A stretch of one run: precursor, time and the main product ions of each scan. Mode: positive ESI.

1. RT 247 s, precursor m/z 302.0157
299.061(100)
284.173(65)
111.070(86)

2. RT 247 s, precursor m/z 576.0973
558.119(33)
532.093(82)
515.135(28)
514.092(100)
505.944(27)
503.955(31)
443.985(40)
437.305(28)
372.070(30)
356.996(28)
354.012(26)
346.008(95)
330.943(26)
315.193(26)
303.062(31)
302.033(26)
280.060(34)
203.152(25)
140.036(29)
139.031(26)
133.028(33)
111.083(31)

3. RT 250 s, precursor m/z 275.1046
275.104(100)
236.983(5)
206.225(5)
126.001(11)
117.989(5)

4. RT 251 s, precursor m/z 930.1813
760.040(39)
673.101(10)
657.206(4)
643.149(29)
641.547(11)
641.097(28)
640.114(13)
639.119(27)
638.678(16)
638.464(9)
620.164(7)
602.151(30)
543.993(43)
539.964(25)
519.023(18)
417.954(7)
369.002(20)
345.024(29)
300.765(18)
293.096(100)
62.954(11)
45.909(8)

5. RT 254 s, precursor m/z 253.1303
178.886(4)
132.044(13)
103.037(100)

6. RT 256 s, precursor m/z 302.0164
130.039(100)
113.964(75)

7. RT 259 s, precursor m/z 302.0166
285.230(53)
256.157(53)
245.945(12)
109.033(19)
108.088(65)
107.049(55)
97.061(100)

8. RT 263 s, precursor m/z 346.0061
303.017(22)
302.023(100)
285.349(8)
258.141(9)
258.031(33)
199.011(9)
186.001(10)
141.079(8)
137.960(8)
134.958(9)
127.988(8)
125.966(11)
116.976(8)
116.072(11)
114.930(11)
112.099(82)
111.092(14)
101.971(8)
99.084(9)
98.080(9)
97.071(26)
91.056(9)

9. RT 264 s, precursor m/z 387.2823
387.283(100)
371.014(10)
364.138(2)
361.889(6)
345.872(2)
337.833(1)
336.886(8)
313.042(7)
302.005(9)
297.055(8)
293.024(7)
289.212(7)
272.747(3)
271.183(7)
253.194(4)
169.078(9)
109.086(14)
105.067(15)
98.056(4)
97.053(9)

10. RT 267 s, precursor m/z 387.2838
387.289(100)
371.170(13)
370.311(9)
329.020(10)
327.083(11)
325.103(12)
313.009(12)
303.034(16)
302.014(19)
293.025(9)
271.202(37)
146.057(12)
113.863(2)
108.995(2)
97.978(3)
97.058(34)

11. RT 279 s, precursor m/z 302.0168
145.996(63)
142.969(49)
131.001(41)
129.058(46)
124.043(98)
97.059(100)

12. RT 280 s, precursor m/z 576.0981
558.080(47)
535.102(21)
533.108(27)
532.117(52)
514.108(100)
497.098(24)
412.064(31)
389.275(19)
374.931(20)
372.050(19)
357.067(49)
354.040(21)
352.043(28)
347.013(25)
345.998(82)
336.069(25)
318.066(18)
302.019(47)
293.109(39)
288.062(22)
125.003(25)
113.025(18)

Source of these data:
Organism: Homo sapiens
MS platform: micrOTOF-Q II
Study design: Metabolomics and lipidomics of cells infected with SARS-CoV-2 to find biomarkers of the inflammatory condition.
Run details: method: HPLC-MS, micrOTOF-Q II
Data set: Study on the metabolomics and lipidomics approach of cells infected by SARS-CoV-2 virus (Brazil)
